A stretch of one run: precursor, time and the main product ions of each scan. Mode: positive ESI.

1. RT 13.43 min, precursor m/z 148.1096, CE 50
FAINT (0-5%): 56.050	84.045
MODERATE (5-20%): 131.090
INTENSE (20-100%): 84.081	85.084

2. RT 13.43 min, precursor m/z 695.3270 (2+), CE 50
MODERATE (5-20%): 159.402	171.075	187.400	223.324	298.363	604.358	682.867	686.322	687.970	950.474
INTENSE (20-100%): 228.401	228.434	582.303	695.327

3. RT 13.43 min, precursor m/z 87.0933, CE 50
MODERATE (5-20%): 41.038	69.070
INTENSE (20-100%): 42.042	70.073

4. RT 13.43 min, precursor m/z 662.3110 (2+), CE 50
INTENSE (20-100%): 187.108	228.395	228.438	228.498	455.610	518.907	576.004	664.869

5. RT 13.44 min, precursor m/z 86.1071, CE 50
MODERATE (5-20%): 44.049
INTENSE (20-100%): 41.038	69.070

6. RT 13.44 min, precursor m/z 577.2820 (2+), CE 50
MODERATE (5-20%): 351.328
INTENSE (20-100%): 129.103	130.086	147.113	228.406	228.436	262.139	288.880	295.294	706.849

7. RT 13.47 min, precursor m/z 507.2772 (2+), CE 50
MODERATE (5-20%): 197.103	549.072
INTENSE (20-100%): 112.087	115.087	143.082	143.118	228.411	413.712	507.277	713.379	826.414

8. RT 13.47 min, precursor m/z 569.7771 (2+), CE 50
MODERATE (5-20%): 119.693	155.081	168.579	200.384	226.125	309.630	799.205
INTENSE (20-100%): 228.398	228.431

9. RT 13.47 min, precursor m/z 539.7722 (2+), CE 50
INTENSE (20-100%): 228.428	237.957	263.871	452.334	539.772	726.706

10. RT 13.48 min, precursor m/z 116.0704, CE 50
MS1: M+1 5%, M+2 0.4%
INTENSE (20-100%): 70.065	116.071

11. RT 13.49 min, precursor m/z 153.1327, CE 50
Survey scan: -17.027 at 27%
MODERATE (5-20%): 50.173	77.671	113.745	136.106
INTENSE (20-100%): 89.097

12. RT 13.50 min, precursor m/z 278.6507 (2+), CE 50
MODERATE (5-20%): 88.587	124.000	201.048	361.165	400.195	419.470	427.867
INTENSE (20-100%): 61.195	70.065	125.071	153.066	158.092	195.076	228.428	303.178	308.561

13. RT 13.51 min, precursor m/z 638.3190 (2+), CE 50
MODERATE (5-20%): 136.008	173.088	300.117	610.717	766.651
INTENSE (20-100%): 143.081	228.424

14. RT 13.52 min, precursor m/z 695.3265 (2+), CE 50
MODERATE (5-20%): 158.290	195.778	351.572
INTENSE (20-100%): 228.412	695.333

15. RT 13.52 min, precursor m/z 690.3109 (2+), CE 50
INTENSE (20-100%): 143.081	156.378	161.656	187.107	228.398	228.429	250.399	454.221	597.131	626.452	764.390	768.791

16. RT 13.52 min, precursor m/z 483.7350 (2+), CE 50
MODERATE (5-20%): 101.949	122.379	203.528	215.256	226.857	239.427	257.972	357.349	479.228	500.791	529.624
INTENSE (20-100%): 228.417

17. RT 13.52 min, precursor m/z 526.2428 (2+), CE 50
MODERATE (5-20%): 192.520	643.923
INTENSE (20-100%): 228.428

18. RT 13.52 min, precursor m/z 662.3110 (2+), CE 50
INTENSE (20-100%): 157.224	186.724	187.107	228.329	228.384	228.435	228.452	228.551	925.366

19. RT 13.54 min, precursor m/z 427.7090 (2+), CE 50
MODERATE (5-20%): 127.087	129.102	228.632	483.192
INTENSE (20-100%): 155.045	228.408	228.440	411.214	611.254

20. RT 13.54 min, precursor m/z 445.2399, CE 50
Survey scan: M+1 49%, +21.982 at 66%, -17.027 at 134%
INTENSE (20-100%): 70.065	84.081	173.951	251.150	391.767

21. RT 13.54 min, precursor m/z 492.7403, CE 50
INTENSE (20-100%): 70.065	82.294	84.081	95.260	228.402	228.438	228.457	311.429	355.794

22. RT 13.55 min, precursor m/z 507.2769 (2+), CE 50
INTENSE (20-100%): 121.658	147.320	177.617	228.423	263.986	363.735	413.711	426.168	507.279	702.493

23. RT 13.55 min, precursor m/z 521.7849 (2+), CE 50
INTENSE (20-100%): 111.278	115.861	129.102	228.400	228.432	260.921	427.118	801.466

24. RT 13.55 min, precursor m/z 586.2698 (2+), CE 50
INTENSE (20-100%): 127.086	127.325	218.321	228.404	228.458	493.846	675.264	676.908	761.108

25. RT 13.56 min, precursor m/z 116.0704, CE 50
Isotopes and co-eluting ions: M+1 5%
INTENSE (20-100%): 70.065	116.070

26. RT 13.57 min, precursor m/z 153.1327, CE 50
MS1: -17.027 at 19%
MODERATE (5-20%): 84.081	116.116	136.106
INTENSE (20-100%): 89.097

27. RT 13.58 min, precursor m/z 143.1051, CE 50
INTENSE (20-100%): 48.048	53.337	66.465	70.065	86.097

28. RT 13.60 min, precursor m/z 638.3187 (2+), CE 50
MODERATE (5-20%): 144.603	154.377	212.399	420.272	436.447	446.619	463.553
INTENSE (20-100%): 228.417

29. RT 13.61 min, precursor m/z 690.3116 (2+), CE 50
INTENSE (20-100%): 143.081	179.696	187.107	228.423	357.179	454.229	709.017	756.323

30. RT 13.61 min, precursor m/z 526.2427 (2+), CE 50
MODERATE (5-20%): 178.133	228.440	358.051	436.458	739.395	771.801
INTENSE (20-100%): 110.071	228.410	766.339

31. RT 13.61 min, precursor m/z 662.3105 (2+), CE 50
MODERATE (5-20%): 171.077	217.709	261.876
INTENSE (20-100%): 187.108	228.425

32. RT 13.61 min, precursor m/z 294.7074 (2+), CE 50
MODERATE (5-20%): 157.561	210.671	331.316	413.762
INTENSE (20-100%): 72.081	84.081	86.096	129.102	228.418

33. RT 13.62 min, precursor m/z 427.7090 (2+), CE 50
INTENSE (20-100%): 98.134	112.087	115.086	152.082	155.046	228.415	246.457	252.373	483.194	585.908	611.256

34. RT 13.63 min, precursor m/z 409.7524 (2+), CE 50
MODERATE (5-20%): 120.168	129.015	135.979	311.040	433.148
INTENSE (20-100%): 86.096	129.102	140.070	203.102	228.397	228.430

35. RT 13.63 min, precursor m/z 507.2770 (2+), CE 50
MODERATE (5-20%): 179.525	215.763	246.823	279.385	321.426	333.880	960.232
INTENSE (20-100%): 228.417

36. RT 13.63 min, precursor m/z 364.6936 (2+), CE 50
MODERATE (5-20%): 199.222	224.005	323.105
INTENSE (20-100%): 86.060	228.402	228.434

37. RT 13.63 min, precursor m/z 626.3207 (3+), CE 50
INTENSE (20-100%): 150.387	191.822	228.324	228.384	228.432	228.448	228.656	451.572	582.991	613.733	691.751

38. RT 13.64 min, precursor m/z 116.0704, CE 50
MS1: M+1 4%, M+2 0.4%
INTENSE (20-100%): 70.065	116.070

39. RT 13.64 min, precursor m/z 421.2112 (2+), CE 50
MODERATE (5-20%): 89.207	110.531	118.028	129.103	173.763	200.415	354.869	370.061	571.490
INTENSE (20-100%): 228.418

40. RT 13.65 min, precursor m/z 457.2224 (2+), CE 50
MODERATE (5-20%): 97.073	123.736	138.819	143.082	160.965	169.831	193.137	313.904	793.955
INTENSE (20-100%): 228.417

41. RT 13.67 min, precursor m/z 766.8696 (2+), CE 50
MODERATE (5-20%): 163.479	171.076	186.124	335.392	682.562	1090.532
INTENSE (20-100%): 228.417

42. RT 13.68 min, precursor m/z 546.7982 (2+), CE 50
MODERATE (5-20%): 127.087	192.889	374.107	608.536	652.675	873.891
INTENSE (20-100%): 228.396	228.427

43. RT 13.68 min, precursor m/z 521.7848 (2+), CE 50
MODERATE (5-20%): 457.760	501.321	515.644	541.863
INTENSE (20-100%): 228.418

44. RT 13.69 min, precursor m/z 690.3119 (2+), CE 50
MODERATE (5-20%): 174.924	187.107
INTENSE (20-100%): 228.418

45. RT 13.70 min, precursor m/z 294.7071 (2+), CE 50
MODERATE (5-20%): 69.785	80.663	88.322	92.865	113.043	147.113	185.164	205.508	376.260	523.791
INTENSE (20-100%): 72.081	84.081	86.096	129.102	228.418

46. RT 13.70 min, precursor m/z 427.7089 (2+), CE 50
MODERATE (5-20%): 139.041	150.487	256.099	371.464	456.752	468.672
INTENSE (20-100%): 195.273	223.393	228.427	483.194	611.255

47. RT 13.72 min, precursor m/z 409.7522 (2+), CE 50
MODERATE (5-20%): 154.216	202.612	272.375	305.524
INTENSE (20-100%): 110.871	129.102	228.402	228.435

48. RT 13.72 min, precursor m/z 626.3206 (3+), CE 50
MODERATE (5-20%): 215.082	215.290	228.395	377.507	709.581	783.210	1108.909	1332.539
INTENSE (20-100%): 228.425

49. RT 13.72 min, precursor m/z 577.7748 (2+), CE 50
MODERATE (5-20%): 149.952	298.407	470.913	636.331	1042.608
INTENSE (20-100%): 129.102	228.408	228.439

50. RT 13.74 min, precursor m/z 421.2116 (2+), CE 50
MODERATE (5-20%): 197.103	382.392	611.320	627.339
INTENSE (20-100%): 228.417

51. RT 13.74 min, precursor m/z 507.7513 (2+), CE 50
MODERATE (5-20%): 147.499	189.713	306.488	354.985	557.275	790.102
INTENSE (20-100%): 228.422

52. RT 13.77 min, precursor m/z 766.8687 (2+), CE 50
MODERATE (5-20%): 150.326	178.134	188.924	196.854
INTENSE (20-100%): 228.408	228.440	1090.522

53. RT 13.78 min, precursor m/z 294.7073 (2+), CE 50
FAINT (0-5%): 76.860	84.044	130.086	147.113	228.400	228.425	249.849	489.341	516.293
MODERATE (5-20%): 69.070	74.060	185.164	230.149	275.209	376.254
INTENSE (20-100%): 72.081	84.081	86.096	129.102

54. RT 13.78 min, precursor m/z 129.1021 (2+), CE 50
FAINT (0-5%): 56.049
MODERATE (5-20%): 84.044
INTENSE (20-100%): 84.081

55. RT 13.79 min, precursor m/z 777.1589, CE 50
INTENSE (20-100%): 89.366	131.299	158.441	158.694	228.333	228.392	228.442	228.498	343.795	379.296	464.761

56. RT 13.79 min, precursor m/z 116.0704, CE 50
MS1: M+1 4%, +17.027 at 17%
MODERATE (5-20%): 116.070
INTENSE (20-100%): 70.065

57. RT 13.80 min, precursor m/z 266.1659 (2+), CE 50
MODERATE (5-20%): 65.916	70.065	125.251	129.102	130.097	173.999	228.942	248.997	249.136	290.146	369.835	403.233	501.035
INTENSE (20-100%): 84.081	110.071	228.408

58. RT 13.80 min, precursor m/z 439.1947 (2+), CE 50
MODERATE (5-20%): 111.899	129.103	162.639	296.839	327.217	347.798	418.172	673.323
INTENSE (20-100%): 124.039	228.397	228.429

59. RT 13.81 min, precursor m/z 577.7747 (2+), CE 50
MODERATE (5-20%): 121.704	136.881	254.501	623.454
INTENSE (20-100%): 171.077	228.404	228.435	388.226	514.247	749.544

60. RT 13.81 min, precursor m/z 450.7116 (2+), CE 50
MODERATE (5-20%): 148.856	162.354	187.108	299.940	571.308	634.546
INTENSE (20-100%): 228.406	228.439

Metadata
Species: Escherichia coli
Acquired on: Thermo Orbitrap Exploris 240
This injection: material: culture supernatant; strain: clinical isolate; treatment: untreated growth control; time: 4 h
Project: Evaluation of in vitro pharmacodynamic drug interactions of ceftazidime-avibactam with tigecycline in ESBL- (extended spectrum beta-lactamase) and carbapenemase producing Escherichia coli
